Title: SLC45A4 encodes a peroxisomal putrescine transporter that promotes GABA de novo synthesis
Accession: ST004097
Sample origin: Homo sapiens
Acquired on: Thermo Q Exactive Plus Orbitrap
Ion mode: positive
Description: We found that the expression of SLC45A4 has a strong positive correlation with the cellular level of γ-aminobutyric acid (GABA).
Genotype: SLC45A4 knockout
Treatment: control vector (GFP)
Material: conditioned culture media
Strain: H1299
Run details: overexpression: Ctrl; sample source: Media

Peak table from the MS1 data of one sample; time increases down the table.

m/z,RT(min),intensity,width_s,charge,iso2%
194.147,1.96,7.5e4,14,-,-
168.138,1.96,6.2e4,23,-,-
115.076,1.96,5.9e4,14,-,-
237.169,1.96,5.3e4,12,-,-
123.081,1.96,4.9e4,6,-,-
414.270,1.96,4.3e4,4,-,-
148.097,1.97,2.0e5,6,-,-
304.285,1.97,1.8e5,6,-,-
284.331,1.97,1.7e5,7,-,-
214.253,1.97,1.5e5,5,-,-
206.067,1.97,1.2e5,18,-,-
327.142,1.97,8.4e4,4,-,-
322.186,1.97,8.3e4,7,-,-
302.090,1.97,7.4e4,4,-,-
179.128,1.97,6.8e4,7,-,-
181.134,1.97,6.1e4,19,-,-
316.321,1.97,5.3e4,21,-,-
210.185,1.97,5.1e4,20,-,-
457.276,1.97,4.6e4,4,-,-
127.062,1.97,4.4e4,4,-,-
207.018,1.98,2.0e5,5,-,-
194.998,1.98,1.6e5,5,-,-
237.196,1.98,1.6e5,16,-,-
230.140,1.98,1.5e5,5,-,-
192.123,1.98,1.5e5,5,-,-
246.243,1.98,1.4e5,6,-,-
760.585,1.98,1.3e5,4,-,-
294.207,1.98,1.3e5,16,-,-
267.180,1.98,1.2e5,4,-,-
369.224,1.98,9.1e4,11,-,-
272.295,1.98,7.8e4,3,-,-
198.149,1.98,7.4e4,8,-,-
209.129,1.98,6.5e4,10,-,-
300.290,1.98,6.4e4,3,-,-
289.162,1.98,6.3e4,7,-,-
631.915,1.98,6.2e4,3,-,-
153.103,1.98,5.9e4,20,-,-
237.159,1.98,5.9e4,10,-,-
216.979,1.98,5.2e4,1,-,-
810.600,1.98,5.2e4,3,-,-
267.195,1.98,5.1e4,13,-,-
467.297,1.98,4.2e4,3,-,-
140.107,1.98,4.2e4,4,-,-
167.107,1.98,4.1e4,9,-,-
178.986,1.98,1.5e5,5,-,-
226.034,1.98,1.5e5,6,-,-
221.078,1.98,1.1e5,7,-,-
124.076,1.98,1.0e5,12,-,-
209.013,1.98,8.7e4,5,-,-
82.053,1.98,6.9e4,223,-,-
175.108,1.98,6.4e4,4,-,-
86.061,1.98,5.8e4,8,-,-
741.480,1.99,1.3e5,4,-,-
214.984,1.99,1.2e5,6,-,-
168.102,1.99,1.1e5,8,-,-
166.098,1.99,9.1e4,16,-,-
258.279,1.99,6.5e4,4,-,-
240.196,1.99,5.1e4,19,-,-
460.312,1.99,1.7e5,4,-,-
290.269,1.99,1.6e5,4,-,-
272.259,1.99,1.6e5,3,-,-
696.438,1.99,1.4e5,4,-,-
653.426,1.99,1.2e5,4,2,-
223.154,1.99,1.0e5,7,-,-
355.233,1.99,9.7e4,4,-,-
785.506,1.99,9.2e4,4,2,-
167.118,1.99,8.1e4,8,-,-
631.414,1.99,8.0e4,4,-,-
179.118,1.99,7.4e4,15,-,-
788.617,1.99,7.2e4,5,-,-
413.250,1.99,7.1e4,8,-,-
761.589,1.99,6.8e4,4,-,-
185.129,1.99,6.6e4,6,-,-
316.176,1.99,6.6e4,3,-,-
139.087,1.99,6.1e4,9,-,-
180.982,1.99,6.0e4,3,-,-
156.102,1.99,5.6e4,8,-,-
141.102,1.99,5.5e4,6,-,-
126.092,1.99,5.3e4,11,-,-
829.531,1.99,5.2e4,2,-,-
186.185,1.99,5.0e4,4,-,-
225.196,1.99,4.7e4,22,-,-
652.412,2.00,2.4e5,4,-,-
158.191,2.00,2.2e5,3,-,-
472.276,2.00,2.2e5,3,-,-
270.155,2.00,2.2e5,5,-,-
358.207,2.00,2.1e5,4,-,-
297.218,2.00,2.1e5,4,-,-
692.407,2.00,2.0e5,4,1,-
160.043,2.00,2.0e5,4,-,-
504.338,2.00,1.9e5,4,-,-
219.175,2.00,1.9e5,4,-,-
719.466,2.00,1.8e5,3,2,-
335.106,2.00,1.8e5,4,-,-
548.365,2.00,1.7e5,4,-,-
522.356,2.00,1.7e5,4,1,-
139.123,2.00,1.7e5,10,-,-
592.391,2.00,1.6e5,3,-,-
703.575,2.00,1.6e5,4,1,-
416.286,2.00,1.5e5,4,-,-
395.239,2.00,1.5e5,4,-,-
226.129,2.00,1.5e5,4,-,-
697.454,2.00,1.5e5,4,2,-
402.234,2.00,1.5e5,4,-,-
415.278,2.00,1.4e5,3,2,-
393.265,2.00,1.4e5,4,-,-
437.291,2.00,1.3e5,4,2,-
636.417,2.00,1.3e5,4,-,-
443.273,2.00,1.3e5,4,2,-
155.118,2.00,1.3e5,5,-,-
182.118,2.00,1.3e5,9,-,-
736.433,2.00,1.2e5,4,-,-
763.493,2.00,1.2e5,4,2,-
675.440,2.00,1.2e5,4,2,-
174.149,2.00,1.2e5,4,-,-
150.055,2.00,1.2e5,4,-,-
296.171,2.00,1.2e5,4,-,-
84.056,2.00,1.2e5,4,-,-
349.122,2.00,1.2e5,3,-,-
401.263,2.00,1.2e5,3,-,-
201.196,2.00,1.2e5,3,-,-
357.236,2.00,1.1e5,4,-,-
328.212,2.00,1.1e5,4,-,-
680.443,2.00,1.1e5,4,-,-
191.092,2.00,1.1e5,3,-,-
308.185,2.00,1.1e5,4,-,-
263.121,2.00,1.0e5,3,-,-
305.158,2.00,1.0e5,5,-,-
326.196,2.00,1.0e5,4,-,-
200.237,2.00,9.7e4,4,-,-
144.175,2.00,9.7e4,4,-,-
372.259,2.00,8.9e4,4,-,-
481.317,2.00,8.5e4,4,-,-
299.149,2.00,8.4e4,3,-,-
724.470,2.00,8.2e4,3,-,-
227.176,2.00,7.9e4,4,-,-
807.519,2.00,7.6e4,4,2,-
235.118,2.00,7.4e4,5,-,-
198.186,2.00,7.3e4,15,-,-
209.139,2.00,7.0e4,10,-,-
112.113,2.00,6.9e4,6,-,-
490.286,2.00,6.9e4,3,-,-
282.207,2.00,6.8e4,4,-,-
172.097,2.00,6.3e4,9,-,-
251.176,2.00,6.1e4,3,-,-
210.113,2.00,6.1e4,4,-,-
241.095,2.00,6.1e4,27,-,-
155.154,2.00,6.0e4,5,-,-
138.066,2.00,5.9e4,40,-,-
200.968,2.00,5.9e4,10,-,-
184.133,2.00,5.9e4,14,-,-
245.136,2.00,5.8e4,3,-,-
252.207,2.00,5.5e4,3,-,-
177.112,2.00,5.4e4,16,-,-
186.222,2.00,5.3e4,3,-,-
88.040,2.00,5.2e4,10,-,-
302.269,2.00,4.8e4,5,-,-
208.935,2.00,4.5e4,4,-,-
196.170,2.00,4.3e4,3,-,-
261.131,2.00,2.4e5,4,-,-
200.201,2.00,2.2e5,4,-,-
152.107,2.00,2.1e5,4,-,-
231.084,2.00,1.8e5,7,-,-
428.250,2.00,1.6e5,4,-,-
421.260,2.00,1.6e5,4,2,-
377.233,2.00,1.5e5,4,2,-
182.081,2.00,1.4e5,4,-,-
459.304,2.00,1.3e5,3,2,-
741.981,2.00,1.3e5,3,2,-
368.255,2.00,1.2e5,3,-,-
207.144,2.00,1.2e5,4,-,-
446.260,2.00,1.2e5,4,-,-
157.170,2.00,1.1e5,7,-,-
275.110,2.00,1.0e5,8,-,-
321.131,2.00,1.0e5,3,-,-
384.223,2.00,1.0e5,4,-,-
291.117,2.00,9.7e4,3,-,-
327.201,2.00,9.7e4,4,-,-
347.083,2.00,8.7e4,3,-,-
439.266,2.00,8.6e4,4,-,-
740.464,2.00,8.0e4,4,-,-
423.275,2.00,7.6e4,5,-,-
253.128,2.00,7.4e4,4,-,-
780.459,2.00,7.1e4,3,-,-
403.101,2.00,6.9e4,14,-,-
503.330,2.00,6.9e4,3,-,-
371.252,2.00,6.7e4,2,-,-
340.197,2.00,6.6e4,6,-,-
176.071,2.00,6.6e4,3,-,-
355.221,2.00,6.4e4,2,-,-
241.116,2.00,6.4e4,10,-,-
146.060,2.00,6.1e4,3,-,-
357.087,2.00,5.9e4,3,-,-
253.191,2.00,5.7e4,14,-,-
211.181,2.00,5.6e4,5,-,-
178.073,2.00,5.2e4,14,-,-
280.191,2.00,4.8e4,4,-,-
325.212,2.00,4.6e4,11,-,-
222.149,2.00,4.5e4,29,-,-
95.025,2.00,4.3e4,66,-,-
